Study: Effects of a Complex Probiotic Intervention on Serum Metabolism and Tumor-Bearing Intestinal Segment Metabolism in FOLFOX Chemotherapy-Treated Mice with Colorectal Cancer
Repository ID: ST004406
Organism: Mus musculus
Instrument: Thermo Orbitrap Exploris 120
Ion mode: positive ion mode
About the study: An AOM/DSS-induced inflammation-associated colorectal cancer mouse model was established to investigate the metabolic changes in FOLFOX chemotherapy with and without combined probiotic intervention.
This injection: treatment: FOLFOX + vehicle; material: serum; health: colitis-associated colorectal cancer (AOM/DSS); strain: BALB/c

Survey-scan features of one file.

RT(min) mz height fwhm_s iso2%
3.50 123.055 2.6e5 9 -
3.50 76.076 1.6e5 15 -
3.50 75.055 1.1e5 9 -
3.50 132.071 9.1e4 4 -
3.50 158.165 7.3e4 17 -
3.50 126.022 6.6e4 7 -
3.50 109.076 6.5e4 17 -
3.50 227.162 4.7e4 15 -
3.50 140.093 4.5e4 14 -
3.52 288.075 4.6e5 3 -
3.52 310.057 2.6e5 2 -
3.52 125.107 8.0e4 16 -
3.52 173.128 6.0e4 3 -
3.52 233.915 5.1e4 15 -
3.53 199.119 1.4e5 5 -
3.53 127.098 1.2e5 16 -
3.53 71.060 9.5e4 9 -
3.53 197.090 8.2e4 12 -
3.53 168.113 5.3e4 9 -
3.53 186.149 5.1e4 5 -
3.53 231.134 5.0e4 4 -
3.54 332.207 1.3e6 3 -
3.54 83.060 9.8e5 61 -
3.54 365.105 6.3e5 3 -
3.54 111.055 4.0e5 16 -
3.54 175.108 2.4e5 10 -
3.54 340.175 2.4e5 5 -
3.54 70.065 2.3e5 20 -
3.54 386.217 2.0e5 2 -
3.54 261.144 1.6e5 7 -
3.54 328.175 1.0e5 5 -
3.54 380.155 1.0e5 3 -
3.54 160.097 9.9e4 18 -
3.54 99.092 9.6e4 18 -
3.54 259.092 9.5e4 7 -
3.54 143.082 7.3e4 15 -
3.54 253.082 6.3e4 4 -
3.54 124.087 4.8e4 13 -
3.54 124.039 4.5e4 13 -
3.56 335.999 1.6e6 3 -
3.56 367.143 9.9e5 3 -
3.56 362.217 4.7e5 2 -
3.56 246.079 2.1e5 3 -
3.56 278.076 1.7e5 10 -
3.56 190.082 1.7e5 14 -
3.56 143.118 8.3e4 7 -
3.56 153.088 7.3e4 13 -
3.56 246.134 6.8e4 15 -
3.56 156.102 6.5e4 3 -
3.56 143.093 4.5e4 12 -
3.57 190.144 7.5e5 4 -
3.57 256.094 5.7e5 9 -
3.57 406.132 2.8e5 4 -
3.57 158.013 1.6e5 101 -
3.57 85.076 1.1e5 18 -
3.57 281.150 1.0e5 7 -
3.57 141.066 8.6e4 14 -
3.57 422.106 6.1e4 9 -
3.57 97.040 5.0e4 14 -
3.57 252.157 4.7e4 13 -
3.58 102.066 1.1e5 13 -
3.58 173.103 1.1e5 14 -
3.58 429.210 1.1e5 15 -
3.58 197.104 1.0e5 4 -
3.58 114.077 9.7e4 13 -
3.60 117.066 8.6e5 6 -
3.60 219.134 8.5e5 3 -
3.60 122.076 6.3e5 6 -
3.60 160.108 2.5e5 4 -
3.60 121.079 2.3e5 6 -
3.60 194.102 9.8e4 4 -
3.60 232.118 7.4e4 3 -
3.60 374.217 7.1e4 6 -
3.60 239.089 7.1e4 6 -
3.60 168.077 6.4e4 14 -
3.60 215.139 5.7e4 6 -
3.60 184.108 5.2e4 13 -
3.60 113.071 4.7e4 14 -
3.60 75.100 4.4e4 13 -
3.61 217.130 2.7e6 3 -
3.61 263.077 2.2e6 3 -
3.61 112.087 1.9e6 9 -
3.61 276.126 5.2e5 3 -
3.61 279.051 4.1e5 3 -
3.61 95.060 2.5e5 9 -
3.61 250.178 1.9e5 15 -
3.61 88.022 1.6e5 6 -
3.61 214.112 1.6e5 10 -
3.61 81.045 1.2e5 29 -
3.61 170.025 1.1e5 3 -
3.61 120.011 1.0e5 3 -
3.61 266.173 9.9e4 15 -
3.61 261.156 9.6e4 3 -
3.61 351.182 9.5e4 14 -
3.61 316.187 8.8e4 11 -
3.61 158.118 7.6e4 7 -
3.61 128.082 6.7e4 15 -
3.61 199.001 5.5e4 15 -
3.62 104.071 1.2e6 5 -
3.62 87.044 3.2e5 3 -
3.62 86.060 2.9e5 4 -
3.62 358.186 2.8e5 3 -
3.62 197.140 1.1e5 16 -
3.62 76.039 5.4e4 9 -
3.62 164.029 5.3e4 11 -
3.62 282.222 4.8e4 15 -
3.64 93.082 2.7e6 3 -
3.64 92.098 2.3e6 3 -
3.64 659.337 4.9e5 2 -
3.64 203.114 3.7e5 4 -
3.64 174.087 3.5e5 13 -
3.64 165.051 1.6e5 40 -
3.64 109.102 1.5e5 3 -
3.64 73.059 1.3e5 3 -
3.64 216.134 1.1e5 14 -
3.64 155.045 9.7e4 15 -
3.64 91.092 7.8e4 3 -
3.64 209.128 7.0e4 3 -
3.64 460.204 6.2e4 3 -
3.64 165.066 5.7e4 14 -
3.64 202.071 4.8e4 6 -
3.64 283.175 4.5e4 13 -
3.65 241.155 2.9e6 3 -
3.65 244.075 1.5e6 4 -
3.65 261.102 7.4e5 4 -
3.65 314.160 5.8e5 3 -
3.65 231.170 4.6e5 3 -
3.65 276.155 3.3e5 3 -
3.65 181.029 2.1e5 39 -
3.65 203.150 1.3e5 15 -
3.65 139.062 1.2e5 52 -
3.65 434.189 9.1e4 4 -
3.65 145.097 7.4e4 9 -
3.65 145.108 7.0e4 14 -
3.65 231.109 6.5e4 3 -
3.65 157.061 6.1e4 12 -
3.65 96.044 5.0e4 14 -
3.66 283.083 1.7e6 3 -
3.66 120.066 1.0e6 12 -
3.66 220.106 5.6e5 3 -
3.66 192.098 4.1e5 13 -
3.66 299.058 3.5e5 3 -
3.66 166.053 2.3e5 10 -
3.66 236.080 1.9e5 3 -
3.66 115.087 1.5e5 6 -
3.66 98.071 1.4e5 67 -
3.66 318.987 1.1e5 5 -
3.66 276.196 1.1e5 13 -
3.66 145.061 1.0e5 6 -
3.66 137.107 9.1e4 15 -
3.66 131.082 8.5e4 13 -
3.66 159.088 7.3e4 12 -
3.66 138.077 6.1e4 13 -
3.66 98.060 6.0e4 9 -
3.66 381.982 5.1e4 5 -
3.66 170.097 5.1e4 16 -
3.67 84.044 2.3e6 4 -
3.67 132.102 1.8e6 3 -
3.67 267.134 1.3e6 3 -
3.67 157.083 1.4e5 13 -
3.67 379.008 1.0e5 5 -
3.67 298.000 8.9e4 5 -
3.67 213.098 7.4e4 6 -
3.67 171.113 5.9e4 5 -
3.67 403.965 5.7e4 5 -
3.67 200.023 5.5e4 15 -
3.69 262.128 6.2e5 3 -
3.69 236.113 1.1e5 3 -
3.69 91.050 7.1e4 13 -
3.69 186.149 6.7e4 5 -
3.69 661.335 5.9e4 4 -
3.69 388.254 5.9e4 15 -
3.69 110.071 5.6e4 14 -
3.69 226.180 5.5e4 12 -
3.70 176.128 2.4e6 3 -
3.70 187.071 4.8e5 3 -
3.70 253.015 2.3e5 5 -
3.70 289.125 2.2e5 13 -
3.70 133.097 1.3e5 5 -
3.70 295.025 1.0e5 5 -
3.70 174.149 1.0e5 3 -
3.70 273.043 1.0e5 5 -
3.70 281.048 9.8e4 9 -
3.70 182.081 9.3e4 7 -
3.70 96.056 8.4e4 14 -
3.70 189.135 7.5e4 5 -
3.70 188.035 7.2e4 6 -
3.70 315.087 5.1e4 3 -
3.70 431.165 5.0e4 4 -
3.70 457.161 4.9e4 5 -
3.71 84.044 2.9e6 3 -
3.71 191.040 1.8e6 6 -
3.71 185.032 9.7e5 5 7
3.71 101.071 7.6e5 6 -
3.71 359.092 5.4e5 6 -
3.71 151.048 5.2e5 5 -
3.71 152.032 5.1e5 5 -
3.71 156.077 5.0e5 6 -
3.71 359.124 4.1e5 5 -
3.71 148.074 3.2e5 6 -
